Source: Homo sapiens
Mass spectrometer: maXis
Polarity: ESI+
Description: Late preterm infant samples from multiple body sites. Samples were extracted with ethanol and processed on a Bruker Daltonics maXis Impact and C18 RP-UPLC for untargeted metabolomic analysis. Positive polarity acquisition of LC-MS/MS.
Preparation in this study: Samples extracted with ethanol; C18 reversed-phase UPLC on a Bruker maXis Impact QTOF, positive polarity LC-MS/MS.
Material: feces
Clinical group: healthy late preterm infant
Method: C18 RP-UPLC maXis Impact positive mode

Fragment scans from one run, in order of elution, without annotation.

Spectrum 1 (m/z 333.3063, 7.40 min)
strong (>30%): 105.0359 149.0625
medium (5-30%): 91.0580 150.0657 197.0149 215.0242 240.2713
weak (<5%): 71.0890 149.0166

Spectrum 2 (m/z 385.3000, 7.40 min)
strong (>30%): 385.3000
medium (5-30%): 207.0563 233.0779 251.0851
weak (<5%): 183.0812 189.0469 208.0625 271.1353 277.0996 293.1476 362.7456 365.1552

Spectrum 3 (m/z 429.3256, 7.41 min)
strong (>30%): 429.3269
medium (5-30%): 251.0846 426.3667
weak (<5%): 85.0309 89.0624 105.0361 149.0623 215.0321 233.0813 311.2986 321.1327 406.2677 427.3103 427.3643

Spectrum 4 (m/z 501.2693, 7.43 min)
strong (>30%): 501.2695
medium (5-30%): 215.0490 371.1292 399.1987 401.2141 427.1924 445.2074 446.2086 498.3347
weak (<5%): 233.0607 345.1521 389.1408 428.1968 497.8331

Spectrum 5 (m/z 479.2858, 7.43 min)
strong (>30%): 137.0024 219.0097
medium (5-30%): 89.0624 133.0881 191.0132 200.9986 220.0145 237.0196 275.0743 349.1506 476.3206 477.3286
weak (<5%): 147.0242 193.0659

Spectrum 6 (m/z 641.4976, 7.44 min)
strong (>30%): 325.2051 337.1112
medium (5-30%): 133.0882 326.2089 338.1140

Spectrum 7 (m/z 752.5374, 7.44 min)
strong (>30%): 751.5338 752.5365
weak (<5%): 751.3131

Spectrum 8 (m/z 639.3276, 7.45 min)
strong (>30%): 325.2051 337.1114
medium (5-30%): 133.0885 326.2090 338.1155
weak (<5%): 89.0629 177.1154

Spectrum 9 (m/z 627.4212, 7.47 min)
strong (>30%): 325.2049 624.0471
medium (5-30%): 318.2115 326.2102 542.0187 591.3931 625.0509

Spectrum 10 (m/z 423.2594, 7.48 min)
strong (>30%): 152.9979 162.9824 180.9932
medium (5-30%): 134.9868 199.0041
weak (<5%): 181.9965 237.0565

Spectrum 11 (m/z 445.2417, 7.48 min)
strong (>30%): 179.0715 315.1029 389.1780 443.3434 445.2420
medium (5-30%): 177.0320 259.0392 287.1079 333.1145 343.1707 371.1663 390.1809
weak (<5%): 277.0494 316.1068

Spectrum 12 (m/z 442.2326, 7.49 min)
strong (>30%): 179.0713 259.0390 315.1031 333.1136 389.1778
medium (5-30%): 177.0327 180.9927 277.0493 287.1076 289.1234 343.1717 345.1859 371.1665 390.1819

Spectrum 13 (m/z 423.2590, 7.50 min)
strong (>30%): 152.9976 162.9822 180.9930
medium (5-30%): 134.9868 199.0037
weak (<5%): 181.9962 237.0568

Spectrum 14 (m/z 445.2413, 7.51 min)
strong (>30%): 443.3430 445.2415
medium (5-30%): 179.0715 259.0392 315.1028 333.1135 389.1774

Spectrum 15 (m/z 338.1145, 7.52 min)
strong (>30%): 251.0840 280.2677 298.2809 338.1173
medium (5-30%): 133.1015 142.1614 147.1155 154.1249 172.1356 207.0606 228.9835

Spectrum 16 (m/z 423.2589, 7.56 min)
strong (>30%): 152.9979 162.9823 180.9931
medium (5-30%): 134.9866 199.0036
weak (<5%): 237.0568

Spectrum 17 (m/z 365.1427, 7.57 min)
strong (>30%): 365.1427
medium (5-30%): 105.0369 180.9937 243.1008 362.2432 362.7386
weak (<5%): 277.0948

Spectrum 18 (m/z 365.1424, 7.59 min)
strong (>30%): 365.1442
medium (5-30%): 215.0286 243.1053 362.2417 362.7411
weak (<5%): 98.9788 105.0381 163.0335 163.0795

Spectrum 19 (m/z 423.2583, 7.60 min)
strong (>30%): 152.9975 180.9928
medium (5-30%): 89.0623 134.9867 162.9825 199.0035 237.0580
weak (<5%): 133.0890

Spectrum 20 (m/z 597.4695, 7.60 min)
strong (>30%): 375.1484 595.2635
medium (5-30%): 89.0632 133.0886 177.1170 261.1158 376.1525 407.0650 473.2216
weak (<5%): 408.0688 595.3722

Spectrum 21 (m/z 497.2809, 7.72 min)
strong (>30%): 497.2809
medium (5-30%): 395.2105 441.2168
weak (<5%): 184.0749 215.0302 293.1397 295.1518 303.1881 367.1432 367.2145 368.1454 423.2065 442.2225 495.3458

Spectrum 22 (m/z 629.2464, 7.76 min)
strong (>30%): 409.1321 629.2468
medium (5-30%): 133.0891 261.1143 335.1939 337.1091 507.2068
weak (<5%): 163.0795 262.1142 286.3164 287.0957 317.1858 410.1403 508.2067

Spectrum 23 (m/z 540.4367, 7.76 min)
strong (>30%): 340.3262
medium (5-30%): 102.0926 123.1189 133.0858 283.2669 284.2702 341.3283 540.4357

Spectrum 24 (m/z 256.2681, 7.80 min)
strong (>30%): 256.2677
medium (5-30%): 74.0636 88.0779 102.0945 105.0371

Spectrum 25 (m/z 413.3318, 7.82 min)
strong (>30%): 413.3315
medium (5-30%): 331.2237 410.4784
weak (<5%): 411.3706

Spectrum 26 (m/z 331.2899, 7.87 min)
strong (>30%): 149.0622
medium (5-30%): 105.0357 150.0644

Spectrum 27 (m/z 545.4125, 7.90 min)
strong (>30%): 337.1099 545.4103
medium (5-30%): 117.0938 233.0816 311.1921 338.1132
weak (<5%): 175.1373 255.1652 313.2092 329.2044 331.2154 389.2561

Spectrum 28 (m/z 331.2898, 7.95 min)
strong (>30%): 105.0348 149.0620
medium (5-30%): 81.0727 85.1030 95.0883 109.1051 150.0659 239.2414 313.2773
weak (<5%): 83.0847 123.1179 257.2497 329.2477

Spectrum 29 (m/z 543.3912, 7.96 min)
strong (>30%): 133.0874 233.1810 331.2219 337.1112 389.2572 447.3002 505.3354 543.3862
medium (5-30%): 541.3687

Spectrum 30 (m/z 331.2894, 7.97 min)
strong (>30%): 149.0622
medium (5-30%): 95.0870 105.0362 109.1045 119.0859 150.0659

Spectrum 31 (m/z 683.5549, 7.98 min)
strong (>30%): 350.2647 353.2717 365.1427 366.1446
medium (5-30%): 231.1458 337.1097 338.1129 350.7673 354.2759 355.2767 367.1470 681.4664

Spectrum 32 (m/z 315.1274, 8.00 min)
strong (>30%): 105.0359 149.0620
medium (5-30%): 150.0657

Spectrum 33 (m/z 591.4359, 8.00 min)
strong (>30%): 411.3680 412.3712 589.4374
weak (<5%): 429.3793

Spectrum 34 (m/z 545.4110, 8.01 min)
strong (>30%): 337.1085 545.4106
medium (5-30%): 338.1173
weak (<5%): 115.0785 233.0802 313.2837 331.2308

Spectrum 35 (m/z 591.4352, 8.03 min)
strong (>30%): 411.3688 589.4374
medium (5-30%): 412.3710
weak (<5%): 413.3748

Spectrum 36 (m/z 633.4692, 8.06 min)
strong (>30%): 633.4641
medium (5-30%): 149.0615 307.2697 319.2159 337.1099 337.2112 631.4363
weak (<5%): 283.2718 337.1845 338.2101 355.2284 371.0842 389.0999

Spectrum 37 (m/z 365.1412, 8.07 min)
strong (>30%): 337.2084 365.1403
medium (5-30%): 319.1973 338.2111 355.2213
weak (<5%): 105.0355 163.0786 243.1020 339.2125 356.2230

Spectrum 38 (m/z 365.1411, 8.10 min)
strong (>30%): 365.1409
medium (5-30%): 319.1959 337.2085 338.2130 355.2246
weak (<5%): 105.0360 163.0761 243.1021 339.2193

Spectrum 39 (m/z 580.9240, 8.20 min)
strong (>30%): 180.9922 235.0050 262.9977
medium (5-30%): 133.0891 198.9998 219.0088 237.0571 244.9898 263.9988 319.0640 337.0753 337.1082 365.1427 449.2016

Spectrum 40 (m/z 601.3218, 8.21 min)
strong (>30%): 315.1017 601.3207
medium (5-30%): 179.0702 259.0383 471.1830 499.2524 501.2661 527.2472 545.2584
weak (<5%): 316.1048 365.1402 443.1870 528.2510 546.2620

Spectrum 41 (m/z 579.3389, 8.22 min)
strong (>30%): 180.9923 235.0040 262.9982
medium (5-30%): 152.9976 162.9812 199.0027 216.9918 219.0069 237.0551 244.9875 264.0029 319.0618 375.1282 449.1985

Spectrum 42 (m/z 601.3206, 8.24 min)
strong (>30%): 315.1003 601.3199
medium (5-30%): 179.0704 259.0380 471.1820 499.2485 527.2462 545.2571 546.2623
weak (<5%): 316.1039 443.1862 500.2542 501.2643 528.2466

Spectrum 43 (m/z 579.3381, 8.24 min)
strong (>30%): 180.9917 235.0031 262.9985
medium (5-30%): 152.9965 162.9812 199.0024 216.9928 219.0071 237.0558 244.9875 264.0034 319.0625 375.1270 449.2000

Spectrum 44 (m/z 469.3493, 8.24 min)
strong (>30%): 188.0735
medium (5-30%): 132.0841 146.0609 159.0936 189.0745 205.0993 466.5422 467.2739 467.5463
weak (<5%): 144.0811 467.3247

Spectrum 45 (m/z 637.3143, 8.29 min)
strong (>30%): 393.0917 525.1873 581.2511 582.2548 637.3149
medium (5-30%): 147.1191 337.0284 394.0940 469.1239 526.1913 583.2593
weak (<5%): 239.0498

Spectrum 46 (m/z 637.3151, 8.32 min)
strong (>30%): 337.0292 393.0907 525.1876 581.2506 582.2552 637.3150
medium (5-30%): 147.1180 239.0492 394.0970 469.1259 526.1924 583.2565

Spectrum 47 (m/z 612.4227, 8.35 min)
strong (>30%): 612.4227
medium (5-30%): 609.3486
weak (<5%): 180.9900 269.1393 283.2655 315.1001 333.1156 371.2286 610.3536 610.6971

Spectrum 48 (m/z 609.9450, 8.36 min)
strong (>30%): 108.0873 117.0922 175.1346 186.1296 233.1683 283.2660 447.2928

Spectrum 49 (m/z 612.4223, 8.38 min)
strong (>30%): 612.4243
weak (<5%): 117.0933 179.0713 283.2679 313.2064 337.1099 365.1461 389.2553 447.3007 505.3376 609.3463 609.4113 609.9254 610.3439

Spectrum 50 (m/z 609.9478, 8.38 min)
strong (>30%): 81.0287 99.0075 175.1364 209.0635 233.1797 283.2630 313.2047 337.1107 389.2534 447.3011 563.3827

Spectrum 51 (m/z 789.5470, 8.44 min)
strong (>30%): 184.0760 789.5453
medium (5-30%): 337.1076 445.2355
weak (<5%): 185.0819 309.2787 310.2871 786.4769 786.5665

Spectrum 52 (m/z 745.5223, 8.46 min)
strong (>30%): 745.5165
medium (5-30%): 184.0753
weak (<5%): 309.2846 310.2850 311.2926 337.1120

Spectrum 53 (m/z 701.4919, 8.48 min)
strong (>30%): 184.0756 701.4918
medium (5-30%): 365.1384
weak (<5%): 117.0937 175.1350 310.3143 407.0602

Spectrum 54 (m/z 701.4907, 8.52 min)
strong (>30%): 184.0756 701.4904
medium (5-30%): 185.0805 336.1831 337.1089 365.1373
weak (<5%): 115.0763

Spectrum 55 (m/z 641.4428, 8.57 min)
strong (>30%): 641.4449
weak (<5%): 117.0933 157.1261 175.1355 186.1280 233.1769 325.2027 337.1089 339.2224 389.2551 447.2903 505.3396 638.4268

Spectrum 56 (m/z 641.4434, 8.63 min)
strong (>30%): 641.4435
weak (<5%): 117.0922 157.1042 233.1763 313.1986 325.2025 337.1059 338.1052 371.2432 389.2534 447.2941 505.3369 563.3798 621.4295

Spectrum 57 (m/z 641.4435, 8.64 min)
strong (>30%): 641.4438
weak (<5%): 117.0957 175.1314 325.2037 337.1113 447.3017 448.3058 505.3428 563.3802 621.4230 639.3923 639.4500

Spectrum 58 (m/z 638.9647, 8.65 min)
strong (>30%): 117.0943 175.1376 186.1296 264.2674 325.1994 337.1054 389.2578 505.3303 621.4261

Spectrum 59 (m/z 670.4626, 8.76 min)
strong (>30%): 670.4649
weak (<5%): 81.0340 117.0932 311.2956 337.1049

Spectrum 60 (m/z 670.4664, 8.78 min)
strong (>30%): 670.4658
weak (<5%): 117.0925 175.1350 186.1270 233.1745 264.2697 313.2018 337.1060 389.2505 390.2643 447.2982 505.3450 563.3771 621.4275

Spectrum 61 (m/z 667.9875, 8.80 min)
strong (>30%): 117.0928 175.1340 186.1285 233.1778 300.2958 331.2130 389.2516 447.2907 505.3451 563.3781 621.4288 665.4281
medium (5-30%): 337.1071 651.6581

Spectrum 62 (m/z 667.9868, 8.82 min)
strong (>30%): 81.0327 115.0770 117.0932 157.1042 175.1356 233.1744 255.1588 313.2023 337.1081 389.2558 447.2987 505.3390 563.3839 621.4374

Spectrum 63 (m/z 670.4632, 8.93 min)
strong (>30%): 670.4622
medium (5-30%): 197.0095 282.2852 310.2904 337.1087 365.1434 650.6544 667.4161

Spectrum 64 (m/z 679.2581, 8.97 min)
strong (>30%): 337.1075 365.1398
medium (5-30%): 338.1109 366.1433

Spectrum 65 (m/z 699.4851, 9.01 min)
strong (>30%): 699.4858
weak (<5%): 117.0924 157.1053 175.1343 184.0748 186.1255 371.2444 389.2547 447.2995 505.3396 563.3825 621.4239 622.4254 679.4698

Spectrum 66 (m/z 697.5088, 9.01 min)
strong (>30%): 99.0829 117.0938 157.1075 175.1353 186.1244 233.1760 331.2084 389.2517 447.2971 505.3361 563.3897 621.4276 679.4687 695.4816

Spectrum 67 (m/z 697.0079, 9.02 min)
strong (>30%): 99.0823 117.0925 157.1045 175.1335 186.1250 233.1774 313.2010 389.2523 447.2964 505.3405 563.3839 621.4219
medium (5-30%): 506.3395 695.4769

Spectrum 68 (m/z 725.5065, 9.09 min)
strong (>30%): 725.5093
medium (5-30%): 117.0924 175.1338 380.2489 409.2660 447.2952 467.3105 496.3386 505.3393 525.3523 593.3315 621.3314 621.4299 679.4640

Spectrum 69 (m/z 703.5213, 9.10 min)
strong (>30%): 184.0748 365.1383 699.9861 700.4899
medium (5-30%): 99.0812 117.0926 175.1335 310.3178 366.1472 699.4839 699.9003 700.9891 701.4896
weak (<5%): 233.1764

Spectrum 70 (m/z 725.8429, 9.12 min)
strong (>30%): 725.8403
medium (5-30%): 117.0933 175.1364 184.0760 233.1799 337.1096 438.2918 447.2962 496.3351 505.3446 525.8622 593.3361 621.4290 679.4640

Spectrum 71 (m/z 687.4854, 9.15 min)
strong (>30%): 684.4604 684.9631 685.4685
medium (5-30%): 175.1338 329.2049 445.2867 661.4616 685.9661
weak (<5%): 115.0763 337.1064 369.2288 387.2422 447.2963

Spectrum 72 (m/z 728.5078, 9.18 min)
strong (>30%): 725.5032 725.8410 726.1731 728.5060
medium (5-30%): 184.0753 726.5115
weak (<5%): 117.0919 157.1051 175.1344 389.2566 447.2921 563.3917 621.4205 726.8445

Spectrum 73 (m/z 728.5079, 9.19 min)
strong (>30%): 725.8410 728.5069
medium (5-30%): 184.0761 725.5068 726.1727 726.5133
weak (<5%): 117.0922 175.1362 389.2565 447.2941 505.3356 563.3807 621.4239 726.8450

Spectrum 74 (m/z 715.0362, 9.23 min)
strong (>30%): 117.0918 157.1054 157.1225 175.1342 184.0734 233.1765 313.2008 389.2542 447.2967 505.3389 563.3833 621.4241 679.4614
medium (5-30%): 115.0765

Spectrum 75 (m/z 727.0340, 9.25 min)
strong (>30%): 725.5057
medium (5-30%): 115.0768 117.0931 157.1050 175.1345 184.0756 186.1256 331.2121 337.1104 447.2987 505.3381 563.3833 621.4261 679.4668

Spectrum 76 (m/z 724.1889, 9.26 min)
strong (>30%): 117.0914 157.1244 175.1344 184.0750 186.1270 233.1763 337.1056 389.2549 447.2963 496.3377 505.3375 563.3833 621.4240 679.4745

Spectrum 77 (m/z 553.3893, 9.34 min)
strong (>30%): 550.6341 553.3895
medium (5-30%): 551.3762 551.6349
weak (<5%): 173.1544

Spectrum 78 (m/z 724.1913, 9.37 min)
strong (>30%): 184.0738 380.2464 389.2512 447.2976 621.4226
medium (5-30%): 117.0932 175.1309 233.1733 313.1995 409.7794 467.3142 505.3436 583.3992 679.4655

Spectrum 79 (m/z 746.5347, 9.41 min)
strong (>30%): 117.0918 157.1230 175.1338 184.0738 186.1253 233.1760 389.2537 447.2973 505.3391 506.3447 563.3810 621.4211 679.4676 737.5078

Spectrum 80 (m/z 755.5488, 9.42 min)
strong (>30%): 184.0749
medium (5-30%): 117.0920 157.1039 175.1349 186.1257 361.2759 389.2517 447.2957 448.3048 505.3397 563.3844 621.4207 679.4661 737.5118

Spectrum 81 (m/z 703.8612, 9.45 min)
strong (>30%): 184.0741 365.1394
medium (5-30%): 87.0468 108.0884 115.0769 117.0933 175.1337 233.1769 337.1036 339.2879 366.1413
weak (<5%): 118.0976 138.0574 340.2956

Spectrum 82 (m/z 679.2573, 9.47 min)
strong (>30%): 337.1073 365.1381
medium (5-30%): 338.1105 366.1408

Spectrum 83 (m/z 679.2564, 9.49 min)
strong (>30%): 337.1058 365.1385
medium (5-30%): 338.1118 366.1418

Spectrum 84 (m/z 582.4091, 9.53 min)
strong (>30%): 582.4073
weak (<5%): 268.3035 312.3277 562.5908

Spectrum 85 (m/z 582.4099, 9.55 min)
strong (>30%): 582.4061
medium (5-30%): 268.3030
weak (<5%): 312.3302 337.1052 558.0248 562.5889

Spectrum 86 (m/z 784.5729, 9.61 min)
strong (>30%): 175.1340 184.0750
medium (5-30%): 108.0871 115.0774 117.0918 157.1244 186.1247 233.1740 389.2520 447.2936 505.3412 563.3845 621.4240 679.4641

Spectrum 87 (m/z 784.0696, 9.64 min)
strong (>30%): 117.0920 175.1350 184.0751 389.2545 447.2944 505.3390 563.3814
medium (5-30%): 115.0775 157.1231 186.1264 233.1772 621.4250 679.4626 737.5062

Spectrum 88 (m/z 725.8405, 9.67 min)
strong (>30%): 725.8380
medium (5-30%): 115.0766 117.0917 157.1222 175.1332 380.2504 389.2552 409.2690 525.3604
weak (<5%): 99.0809 233.1772 447.2915 496.3282 680.4744

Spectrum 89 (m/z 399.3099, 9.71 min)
strong (>30%): 399.3108
medium (5-30%): 115.9657 116.9722 117.9600 133.9747 246.9274 264.2664

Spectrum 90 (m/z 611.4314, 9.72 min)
strong (>30%): 611.4298
medium (5-30%): 609.3420

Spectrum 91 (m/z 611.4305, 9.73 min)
strong (>30%): 611.4299
medium (5-30%): 609.3503
weak (<5%): 117.0926 231.2000 365.1393
